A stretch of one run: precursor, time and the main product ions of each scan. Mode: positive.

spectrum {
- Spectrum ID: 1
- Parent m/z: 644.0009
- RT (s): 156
641.001 ... 100
568.351 ... 85
286.285 ... 72
434.125 ... 72
506.555 ... 72
625.234 ... 70
167.069 ... 68
204.088 ... 68
558.428 ... 68
579.243 ... 68
263.058 ... 66
264.039 ... 66
550.086 ... 66
373.875 ... 62
557.766 ... 62
207.076 ... 60
498.213 ... 60
510.227 ... 60
}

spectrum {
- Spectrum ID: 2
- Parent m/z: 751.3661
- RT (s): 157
366.139 ... 100
138.056 ... 57
204.087 ... 38
168.063 ... 18
144.070 ... 17
670.337 ... 17
186.078 ... 14
181.100 ... 14
605.986 ... 14
187.145 ... 13
347.191 ... 13
368.137 ... 13
732.939 ... 13
205.093 ... 12
435.499 ... 12
724.004 ... 12
227.180 ... 11
573.053 ... 11
}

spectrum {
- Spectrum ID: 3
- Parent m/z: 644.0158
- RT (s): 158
644.008 ... 100
602.033 ... 9
559.937 ... 9
637.998 ... 8
105.950 ... 8
490.312 ... 7
542.009 ... 7
586.048 ... 7
186.109 ... 7
444.029 ... 7
403.103 ... 7
483.260 ... 7
640.892 ... 7
118.094 ... 7
298.013 ... 7
405.932 ... 7
220.039 ... 6
447.021 ... 6
}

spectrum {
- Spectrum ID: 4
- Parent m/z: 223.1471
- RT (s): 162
195.153 ... 100
136.116 ... 12
207.069 ... 11
177.970 ... 10
196.159 ... 9
179.001 ... 8
119.093 ... 7
114.090 ... 7
151.042 ... 6
182.983 ... 6
186.904 ... 6
200.972 ... 6
164.041 ... 6
147.046 ... 5
195.107 ... 5
176.970 ... 5
210.034 ... 5
153.140 ... 5
}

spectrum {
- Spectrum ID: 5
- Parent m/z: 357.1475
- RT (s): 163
357.144 ... 100
227.087 ... 16
263.063 ... 12
297.138 ... 10
264.115 ... 10
281.049 ... 10
335.052 ... 10
349.701 ... 10
327.209 ... 10
340.950 ... 9
177.030 ... 8
185.096 ... 8
250.949 ... 8
297.984 ... 8
163.080 ... 8
272.979 ... 8
347.687 ... 8
350.230 ... 8
}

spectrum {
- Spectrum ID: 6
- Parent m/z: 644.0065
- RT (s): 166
644.011 ... 100
187.120 ... 18
125.995 ... 13
457.562 ... 13
642.382 ... 13
323.026 ... 12
504.545 ... 12
187.148 ... 11
339.016 ... 10
479.187 ... 10
265.164 ... 10
528.054 ... 10
568.776 ... 10
601.234 ... 10
486.242 ... 9
120.081 ... 9
224.125 ... 9
397.699 ... 9
}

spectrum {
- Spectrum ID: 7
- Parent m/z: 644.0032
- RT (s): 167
644.008 ... 100
642.386 ... 20
602.035 ... 12
457.227 ... 11
495.769 ... 9
405.228 ... 8
501.065 ... 8
486.576 ... 8
300.159 ... 8
557.068 ... 7
382.334 ... 7
456.284 ... 7
559.712 ... 7
642.336 ... 7
85.034 ... 7
494.050 ... 7
177.064 ... 6
473.719 ... 6
}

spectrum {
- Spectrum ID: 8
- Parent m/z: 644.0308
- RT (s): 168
602.026 ... 100
642.387 ... 98
325.181 ... 95
576.276 ... 91
623.188 ... 91
322.809 ... 84
491.312 ... 81
622.012 ... 81
310.027 ... 79
413.967 ... 77
182.088 ... 74
312.034 ... 74
442.092 ... 74
520.004 ... 74
520.159 ... 74
570.049 ... 74
558.652 ... 72
610.290 ... 70
}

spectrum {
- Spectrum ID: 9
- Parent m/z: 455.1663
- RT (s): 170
332.100 ... 100
164.076 ... 27
453.190 ... 24
333.102 ... 21
314.087 ... 12
352.127 ... 12
272.081 ... 9
339.227 ... 9
273.086 ... 9
398.216 ... 9
412.795 ... 8
453.335 ... 8
453.382 ... 8
140.068 ... 8
214.149 ... 8
240.164 ... 7
204.142 ... 7
210.149 ... 7
}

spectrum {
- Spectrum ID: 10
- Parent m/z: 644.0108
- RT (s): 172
644.014 ... 100
622.025 ... 17
636.875 ... 13
602.023 ... 12
346.943 ... 11
429.022 ... 11
176.110 ... 10
393.175 ... 10
469.188 ... 10
215.140 ... 10
641.011 ... 10
173.131 ... 9
195.111 ... 9
201.122 ... 9
260.856 ... 9
184.946 ... 9
502.972 ... 9
581.173 ... 9
}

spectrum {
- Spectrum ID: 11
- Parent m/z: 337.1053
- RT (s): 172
337.109 ... 100
176.109 ... 20
84.086 ... 11
180.099 ... 10
172.949 ... 9
138.094 ... 9
204.113 ... 9
206.123 ... 9
242.968 ... 9
279.026 ... 9
313.211 ... 8
182.084 ... 8
207.088 ... 8
332.227 ... 8
321.165 ... 8
98.103 ... 7
109.083 ... 7
86.100 ... 7
}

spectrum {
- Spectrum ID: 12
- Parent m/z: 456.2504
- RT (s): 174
456.250 ... 100
203.156 ... 48
249.203 ... 17
332.103 ... 16
86.101 ... 15
314.091 ... 14
393.823 ... 14
443.237 ... 13
164.073 ... 13
130.066 ... 12
223.038 ... 12
410.216 ... 12
409.091 ... 12
188.077 ... 12
331.178 ... 11
411.186 ... 11
245.108 ... 11
270.101 ... 10
}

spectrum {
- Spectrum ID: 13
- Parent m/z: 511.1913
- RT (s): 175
388.128 ... 100
370.116 ... 24
389.128 ... 19
461.232 ... 14
349.061 ... 12
370.938 ... 12
241.112 ... 11
441.979 ... 11
462.400 ... 10
84.087 ... 10
339.205 ... 10
179.093 ... 10
189.097 ... 10
378.155 ... 10
432.191 ... 10
229.024 ... 9
257.190 ... 9
388.043 ... 9
}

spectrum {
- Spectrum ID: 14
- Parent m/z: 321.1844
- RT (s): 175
321.182 ... 100
152.074 ... 21
208.132 ... 9
164.147 ... 6
224.133 ... 5
294.782 ... 4
310.061 ... 4
162.121 ... 4
269.137 ... 4
233.130 ... 4
75.975 ... 3
231.150 ... 3
293.180 ... 3
278.193 ... 3
132.083 ... 3
189.133 ... 3
277.190 ... 3
319.174 ... 3
}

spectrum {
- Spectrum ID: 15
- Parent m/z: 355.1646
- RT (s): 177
355.166 ... 100
219.116 ... 10
333.026 ... 5
331.227 ... 5
148.046 ... 4
282.132 ... 4
132.114 ... 4
224.098 ... 4
164.966 ... 4
353.180 ... 3
301.164 ... 3
307.027 ... 3
333.896 ... 3
214.128 ... 3
233.077 ... 3
256.073 ... 3
321.055 ... 3
194.102 ... 3
}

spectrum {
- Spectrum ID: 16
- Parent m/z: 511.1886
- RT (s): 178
388.128 ... 100
389.140 ... 17
370.112 ... 16
509.233 ... 14
422.091 ... 10
164.076 ... 9
160.078 ... 9
257.102 ... 9
217.006 ... 9
438.104 ... 9
506.788 ... 8
147.040 ... 8
211.088 ... 8
360.173 ... 8
315.162 ... 7
472.169 ... 7
509.309 ... 7
186.117 ... 7
}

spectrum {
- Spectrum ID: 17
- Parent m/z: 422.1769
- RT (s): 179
301.156 ... 100
180.104 ... 71
180.058 ... 13
299.111 ... 13
302.170 ... 13
240.988 ... 13
257.102 ... 13
331.206 ... 13
323.924 ... 12
301.103 ... 12
345.205 ... 11
86.106 ... 11
322.683 ... 11
99.992 ... 10
195.085 ... 10
400.976 ... 10
314.215 ... 10
132.105 ... 9
}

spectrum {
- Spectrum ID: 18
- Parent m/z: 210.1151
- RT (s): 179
182.120 ... 100
210.115 ... 35
164.111 ... 32
192.107 ... 8
136.114 ... 7
120.083 ... 7
165.109 ... 6
184.962 ... 5
82.069 ... 4
155.169 ... 4
164.027 ... 4
183.120 ... 3
186.960 ... 3
186.037 ... 3
206.030 ... 3
}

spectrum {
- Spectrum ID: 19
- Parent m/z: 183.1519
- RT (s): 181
156.141 ... 100
183.150 ... 70
113.968 ... 14
97.975 ... 11
177.984 ... 8
134.986 ... 7
143.088 ... 7
156.977 ... 5
131.971 ... 5
159.970 ... 5
136.006 ... 4
156.114 ... 4
150.962 ... 4
174.983 ... 4
100.081 ... 4
178.949 ... 4
152.955 ... 4
85.059 ... 4
}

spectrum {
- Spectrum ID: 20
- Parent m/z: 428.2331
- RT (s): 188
428.233 ... 100
268.059 ... 16
219.150 ... 12
353.211 ... 12
319.189 ... 11
388.939 ... 10
332.993 ... 10
255.176 ... 9
367.220 ... 9
425.655 ... 9
117.944 ... 9
138.062 ... 9
384.026 ... 9
401.181 ... 9
426.205 ... 9
221.159 ... 8
395.243 ... 8
425.740 ... 8
}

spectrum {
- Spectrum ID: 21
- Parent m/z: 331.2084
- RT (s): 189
331.211 ... 100
329.202 ... 21
149.060 ... 17
86.099 ... 16
194.114 ... 14
190.123 ... 14
119.094 ... 13
230.927 ... 11
243.144 ... 11
306.883 ... 11
320.982 ... 11
149.138 ... 11
286.094 ... 10
95.089 ... 10
170.044 ... 9
189.042 ... 9
99.051 ... 9
140.096 ... 9
}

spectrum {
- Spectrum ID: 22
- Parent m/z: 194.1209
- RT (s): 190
194.119 ... 100
135.049 ... 11
152.073 ... 8
133.079 ... 6
180.016 ... 6
183.081 ... 5
107.964 ... 5
137.004 ... 5
149.111 ... 5
184.037 ... 5
182.035 ... 4
96.086 ... 4
99.994 ... 4
127.982 ... 4
133.105 ... 4
173.092 ... 4
104.076 ... 4
170.946 ... 4
}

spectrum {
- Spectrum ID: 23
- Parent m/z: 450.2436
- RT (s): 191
450.240 ... 100
89.065 ... 19
218.097 ... 11
190.957 ... 10
440.059 ... 9
326.125 ... 8
179.070 ... 8
389.885 ... 8
144.080 ... 8
215.141 ... 7
355.238 ... 7
385.020 ... 7
116.075 ... 7
319.674 ... 7
429.059 ... 7
411.935 ... 7
318.134 ... 7
175.132 ... 6
}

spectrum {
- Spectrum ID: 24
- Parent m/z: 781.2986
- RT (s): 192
781.296 ... 100
120.086 ... 32
764.300 ... 22
765.295 ... 16
634.233 ... 14
622.047 ... 12
709.318 ... 12
204.087 ... 11
430.131 ... 10
239.104 ... 10
694.261 ... 10
588.674 ... 8
627.204 ... 8
332.989 ... 8
385.447 ... 8
778.342 ... 8
247.089 ... 7
504.201 ... 7
}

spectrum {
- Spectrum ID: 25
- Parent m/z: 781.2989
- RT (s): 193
781.297 ... 100
401.135 ... 16
764.282 ... 16
157.049 ... 15
397.133 ... 15
617.194 ... 15
765.302 ... 14
329.098 ... 14
382.159 ... 13
267.042 ... 13
434.885 ... 13
431.138 ... 13
622.030 ... 12
430.130 ... 12
621.347 ... 12
469.151 ... 12
505.440 ... 12
432.805 ... 11
}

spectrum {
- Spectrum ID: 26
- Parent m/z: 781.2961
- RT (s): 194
781.298 ... 100
763.275 ... 15
204.087 ... 14
486.439 ... 13
737.294 ... 11
514.898 ... 10
222.129 ... 10
516.167 ... 9
634.225 ... 9
194.098 ... 9
431.987 ... 9
595.033 ... 9
287.126 ... 8
753.295 ... 8
764.270 ... 8
170.090 ... 8
466.789 ... 8
591.037 ... 8
}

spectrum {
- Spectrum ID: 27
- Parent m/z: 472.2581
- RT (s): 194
472.258 ... 100
469.751 ... 23
439.059 ... 16
469.243 ... 16
278.155 ... 14
395.715 ... 13
144.080 ... 11
357.251 ... 11
178.090 ... 10
285.106 ... 10
462.724 ... 10
255.120 ... 10
240.115 ... 10
206.096 ... 9
434.494 ... 9
251.031 ... 9
440.184 ... 9
356.164 ... 9
}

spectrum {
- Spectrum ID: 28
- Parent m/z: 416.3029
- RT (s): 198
416.301 ... 100
409.654 ... 13
145.102 ... 12
85.036 ... 10
178.094 ... 10
363.245 ... 10
384.127 ... 10
407.195 ... 10
414.293 ... 10
287.115 ... 9
300.994 ... 9
404.027 ... 9
149.136 ... 9
376.323 ... 9
151.113 ... 8
364.012 ... 8
349.235 ... 8
406.252 ... 8
}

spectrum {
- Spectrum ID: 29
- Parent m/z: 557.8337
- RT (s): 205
557.830 ... 100
188.108 ... 85
527.173 ... 67
399.131 ... 64
268.850 ... 62
133.089 ... 61
255.176 ... 61
251.136 ... 55
423.969 ... 52
445.943 ... 52
177.122 ... 50
211.159 ... 48
468.058 ... 48
178.978 ... 45
260.969 ... 45
333.351 ... 45
489.154 ... 45
144.068 ... 44
}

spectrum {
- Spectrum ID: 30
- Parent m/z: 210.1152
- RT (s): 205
210.113 ... 100
136.114 ... 20
182.117 ... 16
195.017 ... 11
119.091 ... 7
189.866 ... 7
187.055 ... 6
80.057 ... 5
165.011 ... 4
97.999 ... 4
120.085 ... 4
140.962 ... 4
208.103 ... 4
137.120 ... 4
162.017 ... 3
174.987 ... 3
144.002 ... 3
187.960 ... 3
}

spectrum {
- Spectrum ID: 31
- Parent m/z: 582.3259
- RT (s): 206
582.324 ... 100
579.861 ... 8
571.324 ... 8
483.505 ... 7
278.319 ... 7
580.311 ... 6
116.076 ... 6
245.140 ... 6
153.084 ... 5
166.087 ... 5
496.656 ... 5
133.084 ... 5
150.947 ... 5
389.173 ... 5
516.882 ... 5
580.353 ... 5
219.127 ... 5
499.313 ... 5
}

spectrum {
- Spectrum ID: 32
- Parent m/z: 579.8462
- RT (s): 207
514.780 ... 100
579.842 ... 100
361.928 ... 95
522.603 ... 92
517.741 ... 90
571.309 ... 90
346.110 ... 87
440.132 ... 87
328.040 ... 85
578.323 ... 85
381.084 ... 79
513.035 ... 79
352.928 ... 77
142.941 ... 74
504.203 ... 74
202.859 ... 72
243.149 ... 72
399.312 ... 72
}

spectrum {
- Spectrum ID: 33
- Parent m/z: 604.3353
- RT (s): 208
604.336 ... 100
601.862 ... 9
593.854 ... 8
593.349 ... 5
601.324 ... 5
89.064 ... 5
466.433 ... 5
583.143 ... 4
178.994 ... 4
221.136 ... 4
573.560 ... 4
232.125 ... 4
286.879 ... 4
568.053 ... 4
564.069 ... 4
254.155 ... 4
309.116 ... 4
520.381 ... 4
}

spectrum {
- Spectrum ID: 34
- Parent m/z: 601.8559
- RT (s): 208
240.157 ... 100
239.036 ... 80
225.136 ... 78
446.851 ... 76
89.065 ... 74
462.241 ... 72
383.441 ... 70
497.320 ... 70
548.310 ... 67
350.140 ... 65
399.079 ... 65
437.231 ... 65
442.129 ... 63
521.457 ... 61
537.270 ... 61
138.060 ... 59
324.341 ... 59
458.955 ... 59
}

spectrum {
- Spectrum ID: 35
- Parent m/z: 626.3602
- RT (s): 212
623.030 ... 100
624.036 ... 34
541.009 ... 10
245.940 ... 8
622.034 ... 7
559.043 ... 6
133.089 ... 5
246.922 ... 5
177.121 ... 4
475.997 ... 4
289.951 ... 4
539.999 ... 4
478.994 ... 3
243.942 ... 3
331.947 ... 3
622.949 ... 3
311.959 ... 3
265.165 ... 3
}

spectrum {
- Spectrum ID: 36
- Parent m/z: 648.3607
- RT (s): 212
648.364 ... 100
645.888 ... 26
646.331 ... 11
121.027 ... 10
432.477 ... 10
540.521 ... 9
637.377 ... 9
528.484 ... 9
399.063 ... 9
439.251 ... 9
456.473 ... 9
635.164 ... 9
638.404 ... 9
385.151 ... 8
501.582 ... 8
160.127 ... 8
564.963 ... 8
287.044 ... 8
}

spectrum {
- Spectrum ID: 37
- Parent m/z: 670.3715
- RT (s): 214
670.381 ... 100
668.404 ... 18
89.063 ... 15
522.987 ... 12
622.018 ... 11
266.999 ... 11
668.362 ... 11
522.260 ... 10
563.427 ... 10
254.141 ... 9
542.739 ... 9
645.316 ... 8
95.073 ... 8
667.338 ... 8
459.477 ... 8
654.445 ... 8
202.087 ... 7
211.120 ... 7
}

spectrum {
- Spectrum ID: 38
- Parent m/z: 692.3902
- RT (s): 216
692.386 ... 100
689.927 ... 19
690.392 ... 15
558.123 ... 9
401.033 ... 8
486.530 ... 8
89.067 ... 8
530.305 ... 8
562.529 ... 7
338.117 ... 7
184.112 ... 7
337.953 ... 7
566.207 ... 7
595.455 ... 7
133.091 ... 7
254.134 ... 7
310.901 ... 7
183.944 ... 6
}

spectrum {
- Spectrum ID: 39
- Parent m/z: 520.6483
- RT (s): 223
89.064 ... 100
133.091 ... 70
177.118 ... 67
102.072 ... 65
155.102 ... 65
124.086 ... 29
337.256 ... 18
441.104 ... 18
447.447 ... 17
490.226 ... 17
154.100 ... 16
199.130 ... 15
221.134 ... 15
415.252 ... 14
87.043 ... 14
103.077 ... 14
310.194 ... 14
422.925 ... 13
}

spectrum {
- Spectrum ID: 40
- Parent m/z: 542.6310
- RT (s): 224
542.636 ... 100
156.080 ... 53
540.960 ... 28
540.640 ... 24
528.356 ... 24
133.090 ... 23
210.125 ... 18
510.337 ... 17
539.405 ... 15
158.095 ... 14
497.530 ... 14
393.212 ... 12
127.036 ... 11
492.339 ... 11
175.059 ... 11
306.907 ... 11
191.771 ... 10
279.818 ... 10
}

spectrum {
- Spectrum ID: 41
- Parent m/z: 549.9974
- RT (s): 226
133.089 ... 100
89.064 ... 74
177.115 ... 53
155.102 ... 43
199.129 ... 37
102.072 ... 36
146.096 ... 29
547.348 ... 27
124.086 ... 18
221.136 ... 17
81.064 ... 14
87.049 ... 14
168.112 ... 14
320.187 ... 12
265.167 ... 12
142.095 ... 11
232.135 ... 11
90.070 ... 10
}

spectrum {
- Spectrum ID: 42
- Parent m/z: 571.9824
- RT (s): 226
571.985 ... 100
569.979 ... 41
166.090 ... 27
569.326 ... 24
570.305 ... 22
177.116 ... 20
188.102 ... 18
552.340 ... 16
133.093 ... 15
339.234 ... 15
294.832 ... 14
355.284 ... 13
89.065 ... 13
324.179 ... 13
362.254 ... 13
140.076 ... 13
383.814 ... 13
155.106 ... 12
}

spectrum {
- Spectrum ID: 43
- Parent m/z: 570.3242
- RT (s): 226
133.087 ... 100
515.416 ... 93
166.090 ... 78
89.065 ... 71
177.122 ... 67
551.824 ... 67
488.014 ... 66
545.225 ... 66
221.145 ... 62
257.825 ... 62
350.911 ... 62
251.948 ... 60
219.143 ... 59
249.134 ... 57
482.435 ... 57
511.704 ... 57
85.034 ... 55
228.066 ... 55
}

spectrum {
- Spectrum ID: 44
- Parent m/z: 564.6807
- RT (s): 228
133.090 ... 100
89.065 ... 72
177.116 ... 66
155.104 ... 38
124.084 ... 31
221.143 ... 28
199.128 ... 20
80.060 ... 17
164.106 ... 16
102.071 ... 12
107.077 ... 12
134.094 ... 11
190.124 ... 10
371.231 ... 9
243.152 ... 7
103.036 ... 7
447.208 ... 7
183.129 ... 7
}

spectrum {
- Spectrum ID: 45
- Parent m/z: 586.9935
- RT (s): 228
343.170 ... 100
586.992 ... 53
584.645 ... 31
177.114 ... 31
585.002 ... 29
146.096 ... 26
585.318 ... 25
221.142 ... 16
464.222 ... 16
210.120 ... 15
211.134 ... 14
344.171 ... 14
265.140 ... 13
568.802 ... 12
481.254 ... 11
585.211 ... 10
479.073 ... 10
189.044 ... 10
}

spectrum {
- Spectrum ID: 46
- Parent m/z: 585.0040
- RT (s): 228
343.166 ... 100
584.997 ... 77
133.092 ... 64
232.134 ... 50
579.681 ... 45
89.065 ... 42
462.209 ... 36
144.083 ... 28
155.112 ... 24
442.220 ... 23
320.187 ... 23
263.133 ... 22
381.184 ... 21
276.153 ... 20
404.200 ... 20
210.114 ... 20
235.794 ... 20
164.073 ... 19
}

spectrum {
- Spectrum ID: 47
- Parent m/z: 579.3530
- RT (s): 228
133.090 ... 100
177.115 ... 79
89.064 ... 62
155.102 ... 57
243.151 ... 39
102.072 ... 36
80.059 ... 33
87.049 ... 30
199.130 ... 28
265.168 ... 27
221.140 ... 24
124.086 ... 23
117.095 ... 16
144.080 ... 13
168.113 ... 13
309.182 ... 12
134.096 ... 12
88.051 ... 12
}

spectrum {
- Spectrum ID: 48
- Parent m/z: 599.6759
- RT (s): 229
166.095 ... 100
254.149 ... 89
177.114 ... 82
178.118 ... 68
117.094 ... 66
133.091 ... 66
146.098 ... 60
235.788 ... 55
592.391 ... 55
128.991 ... 54
267.153 ... 54
415.017 ... 54
323.835 ... 52
469.345 ... 52
504.362 ... 52
232.135 ... 51
415.126 ... 51
248.797 ... 49
}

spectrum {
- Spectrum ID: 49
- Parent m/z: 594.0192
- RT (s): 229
89.064 ... 100
133.089 ... 94
221.141 ... 58
177.115 ... 31
243.157 ... 29
199.130 ... 29
124.086 ... 26
166.089 ... 25
102.072 ... 24
188.104 ... 19
263.139 ... 19
210.122 ... 18
458.478 ... 15
353.227 ... 14
468.161 ... 13
229.139 ... 12
232.132 ... 12
144.088 ... 11
}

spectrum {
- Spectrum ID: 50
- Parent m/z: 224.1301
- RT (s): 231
224.131 ... 100
196.138 ... 17
82.070 ... 13
150.130 ... 9
170.115 ... 4
197.136 ... 4
83.065 ... 4
168.064 ... 4
222.069 ... 3
177.206 ... 3
151.137 ... 3
211.991 ... 3
177.958 ... 3
122.065 ... 3
191.105 ... 3
219.988 ... 3
201.977 ... 2
97.069 ... 2
}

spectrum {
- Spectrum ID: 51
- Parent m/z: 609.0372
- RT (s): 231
133.088 ... 100
177.114 ... 77
89.064 ... 55
124.084 ... 38
199.124 ... 24
102.072 ... 24
221.143 ... 23
178.114 ... 22
155.103 ... 19
241.833 ... 16
168.111 ... 15
301.154 ... 14
457.155 ... 14
230.152 ... 12
580.732 ... 12
280.149 ... 11
243.153 ... 11
143.070 ... 11
}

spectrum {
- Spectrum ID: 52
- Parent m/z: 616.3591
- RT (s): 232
540.012 ... 100
133.090 ... 94
89.064 ... 86
558.016 ... 61
413.982 ... 59
475.995 ... 53
287.949 ... 52
232.130 ... 49
245.940 ... 49
393.974 ... 49
212.920 ... 47
246.920 ... 47
243.940 ... 42
247.929 ... 41
204.979 ... 39
227.977 ... 37
415.969 ... 37
248.915 ... 36
}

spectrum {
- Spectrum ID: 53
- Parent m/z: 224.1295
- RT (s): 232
224.130 ... 100
150.131 ... 34
196.137 ... 25
94.070 ... 12
197.141 ... 6
121.104 ... 5
167.062 ... 4
136.118 ... 4
203.027 ... 4
82.071 ... 3
212.136 ... 3
98.064 ... 3
200.947 ... 3
209.152 ... 3
108.087 ... 3
187.962 ... 3
140.073 ... 3
151.133 ... 3
}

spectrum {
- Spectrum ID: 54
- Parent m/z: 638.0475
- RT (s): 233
89.064 ... 100
133.089 ... 80
177.117 ... 51
199.128 ... 42
265.163 ... 39
221.138 ... 32
155.099 ... 31
80.058 ... 27
124.084 ... 24
254.145 ... 21
464.398 ... 14
87.104 ... 14
252.166 ... 13
177.091 ... 13
178.111 ... 12
283.190 ... 12
501.517 ... 12
574.259 ... 12
}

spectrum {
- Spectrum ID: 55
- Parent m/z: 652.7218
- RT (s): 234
89.063 ... 100
133.089 ... 69
221.142 ... 51
177.115 ... 40
199.127 ... 33
155.102 ... 28
87.048 ... 27
124.086 ... 24
133.073 ... 18
146.093 ... 17
175.097 ... 17
102.071 ... 16
265.162 ... 16
221.115 ... 15
190.123 ... 14
243.153 ... 13
166.093 ... 12
243.135 ... 12
}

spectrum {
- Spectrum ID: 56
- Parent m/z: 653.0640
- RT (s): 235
133.089 ... 100
221.138 ... 81
199.125 ... 66
124.086 ... 54
177.113 ... 44
89.064 ... 36
243.153 ... 34
155.102 ... 33
204.090 ... 19
102.071 ... 18
164.110 ... 14
309.182 ... 13
265.168 ... 13
168.110 ... 12
466.122 ... 12
650.949 ... 12
124.067 ... 11
428.350 ... 11
}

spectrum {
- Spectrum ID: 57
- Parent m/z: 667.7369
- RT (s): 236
133.090 ... 100
177.116 ... 83
221.143 ... 62
89.065 ... 38
243.154 ... 37
199.129 ... 33
124.085 ... 28
175.096 ... 25
155.101 ... 22
87.050 ... 21
622.035 ... 20
491.334 ... 17
164.110 ... 15
190.123 ... 14
577.516 ... 14
263.148 ... 13
353.212 ... 12
591.350 ... 12
}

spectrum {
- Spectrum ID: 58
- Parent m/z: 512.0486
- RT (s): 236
89.066 ... 100
133.090 ... 75
177.118 ... 36
155.102 ... 29
80.061 ... 25
102.073 ... 23
166.094 ... 22
87.049 ... 19
188.109 ... 19
146.098 ... 17
124.084 ... 17
168.116 ... 17
199.130 ... 15
210.125 ... 13
510.531 ... 11
117.095 ... 10
254.156 ... 10
144.086 ... 8
}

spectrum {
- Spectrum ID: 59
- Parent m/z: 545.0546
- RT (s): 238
545.051 ... 100
89.064 ... 93
166.093 ... 80
177.114 ... 57
144.080 ... 53
188.103 ... 43
543.549 ... 40
133.091 ... 37
124.086 ... 32
276.166 ... 32
543.296 ... 32
279.813 ... 24
221.139 ... 23
80.062 ... 21
251.095 ... 21
146.098 ... 21
232.132 ... 21
207.054 ... 20
}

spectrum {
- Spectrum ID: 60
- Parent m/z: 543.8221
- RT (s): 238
89.065 ... 100
133.089 ... 90
124.084 ... 54
177.116 ... 43
102.073 ... 39
146.100 ... 30
221.139 ... 28
166.091 ... 23
155.105 ... 22
80.059 ... 18
107.076 ... 17
210.120 ... 17
199.132 ... 16
134.092 ... 14
188.105 ... 14
204.772 ... 12
87.051 ... 11
214.066 ... 11
}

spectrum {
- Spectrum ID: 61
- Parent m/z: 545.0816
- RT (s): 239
133.090 ... 100
177.117 ... 86
89.064 ... 67
146.098 ... 46
80.060 ... 40
221.136 ... 37
155.103 ... 36
124.084 ... 27
102.073 ... 25
117.095 ... 23
168.110 ... 20
87.049 ... 16
166.096 ... 15
199.128 ... 14
134.093 ... 11
131.074 ... 11
107.079 ... 10
175.094 ... 10
}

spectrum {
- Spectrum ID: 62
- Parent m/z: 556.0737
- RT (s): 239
133.091 ... 100
89.064 ... 93
177.115 ... 92
124.085 ... 38
155.103 ... 37
146.099 ... 30
221.144 ... 25
102.072 ... 24
199.127 ... 21
243.155 ... 20
168.106 ... 19
80.060 ... 17
87.051 ... 17
166.094 ... 17
144.080 ... 11
235.792 ... 11
257.818 ... 10
178.118 ... 10
}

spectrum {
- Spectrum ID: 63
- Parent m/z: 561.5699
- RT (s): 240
133.088 ... 100
177.117 ... 78
89.065 ... 77
188.106 ... 46
210.119 ... 40
80.061 ... 38
87.048 ... 37
166.094 ... 36
124.085 ... 34
102.074 ... 30
199.123 ... 26
146.098 ... 24
168.111 ... 23
323.848 ... 18
144.084 ... 17
175.090 ... 16
90.066 ... 16
232.133 ... 16
}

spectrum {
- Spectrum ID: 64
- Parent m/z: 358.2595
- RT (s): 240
358.263 ... 100
137.135 ... 16
356.262 ... 14
299.183 ... 12
155.147 ... 12
173.136 ... 11
331.215 ... 9
107.088 ... 9
245.213 ... 9
220.129 ... 9
266.043 ... 9
277.002 ... 9
159.128 ... 8
307.861 ... 8
308.130 ... 8
177.141 ... 8
247.173 ... 8
310.211 ... 8
}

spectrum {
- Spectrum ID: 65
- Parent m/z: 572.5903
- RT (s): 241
89.064 ... 100
133.091 ... 93
177.115 ... 64
155.101 ... 38
124.086 ... 28
243.149 ... 23
87.051 ... 21
210.125 ... 18
80.060 ... 17
134.097 ... 17
166.097 ... 17
188.104 ... 16
199.133 ... 16
494.266 ... 16
130.093 ... 16
254.146 ... 15
190.129 ... 15
355.263 ... 15
}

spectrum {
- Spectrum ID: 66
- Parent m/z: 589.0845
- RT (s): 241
133.090 ... 100
177.113 ... 72
89.065 ... 69
589.086 ... 41
188.106 ... 40
587.318 ... 39
102.073 ... 38
87.050 ... 34
166.093 ... 34
210.119 ... 32
168.115 ... 31
124.085 ... 29
144.080 ... 25
221.141 ... 24
343.172 ... 22
243.156 ... 20
344.175 ... 20
207.060 ... 19
}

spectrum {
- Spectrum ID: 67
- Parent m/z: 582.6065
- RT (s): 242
89.064 ... 100
133.088 ... 66
177.115 ... 59
155.105 ... 37
124.086 ... 32
221.140 ... 22
87.050 ... 22
210.115 ... 20
102.073 ... 20
235.815 ... 19
569.978 ... 19
146.099 ... 18
199.132 ... 18
178.125 ... 17
188.091 ... 16
186.126 ... 15
343.178 ... 14
391.154 ... 13
}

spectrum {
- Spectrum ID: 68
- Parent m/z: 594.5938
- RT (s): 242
133.090 ... 100
89.065 ... 60
177.114 ... 41
124.085 ... 34
199.126 ... 28
166.095 ... 24
80.061 ... 23
204.090 ... 20
117.093 ... 19
144.082 ... 19
210.118 ... 16
221.141 ... 15
188.106 ... 14
102.071 ... 13
87.048 ... 12
232.137 ... 12
393.222 ... 11
131.074 ... 10
}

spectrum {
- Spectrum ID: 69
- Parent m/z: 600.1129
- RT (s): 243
89.065 ... 100
133.089 ... 97
177.116 ... 67
146.099 ... 39
124.086 ... 36
199.127 ... 35
221.142 ... 28
102.072 ... 22
155.102 ... 21
87.050 ... 21
80.061 ... 17
168.110 ... 17
166.093 ... 15
210.121 ... 9
232.133 ... 9
265.170 ... 8
188.112 ... 8
298.166 ... 8
}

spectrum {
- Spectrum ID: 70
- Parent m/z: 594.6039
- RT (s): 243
177.118 ... 100
133.089 ... 78
89.065 ... 60
102.071 ... 32
155.102 ... 30
232.133 ... 29
144.079 ... 28
221.137 ... 24
265.166 ... 20
166.093 ... 16
80.059 ... 15
190.104 ... 15
243.146 ... 14
188.101 ... 13
199.130 ... 13
87.050 ... 13
204.092 ... 12
205.116 ... 11
}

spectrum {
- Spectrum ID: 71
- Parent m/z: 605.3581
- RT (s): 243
133.088 ... 100
89.064 ... 94
177.117 ... 59
188.107 ... 45
124.086 ... 43
287.142 ... 36
144.080 ... 33
221.139 ... 31
168.110 ... 29
87.050 ... 28
166.094 ... 26
146.098 ... 26
254.148 ... 25
155.102 ... 23
251.083 ... 18
102.073 ... 18
190.121 ... 16
243.150 ... 15
}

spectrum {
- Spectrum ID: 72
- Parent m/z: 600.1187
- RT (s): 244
133.089 ... 100
89.064 ... 97
177.115 ... 53
80.060 ... 29
199.128 ... 25
146.095 ... 23
155.102 ... 22
102.072 ... 19
168.114 ... 18
221.140 ... 17
124.084 ... 16
166.093 ... 15
243.155 ... 14
287.139 ... 12
188.107 ... 12
90.067 ... 12
117.093 ... 11
87.050 ... 9
}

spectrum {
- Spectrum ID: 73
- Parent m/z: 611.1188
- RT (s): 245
177.112 ... 100
133.087 ... 93
89.064 ... 91
221.138 ... 47
146.098 ... 39
124.084 ... 39
199.128 ... 34
155.101 ... 33
102.072 ... 30
243.151 ... 29
80.058 ... 28
144.080 ... 19
190.122 ... 19
178.116 ... 17
168.110 ... 14
90.067 ... 13
166.091 ... 12
353.214 ... 12
}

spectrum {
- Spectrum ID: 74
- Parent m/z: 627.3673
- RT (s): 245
133.089 ... 100
177.112 ... 56
89.063 ... 55
155.101 ... 48
188.105 ... 43
624.023 ... 43
102.070 ... 42
210.115 ... 35
166.091 ... 27
175.096 ... 27
144.078 ... 25
124.082 ... 21
146.097 ... 21
254.142 ... 21
625.021 ... 20
221.133 ... 19
80.059 ... 19
196.088 ... 17
}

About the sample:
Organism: Homo sapiens
Acquired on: impact
Extract: ethanol-water (9:1)
Material: feces
Time: day 6
Method: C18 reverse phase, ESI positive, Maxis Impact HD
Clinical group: healthy
Data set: Malawi Legume Study
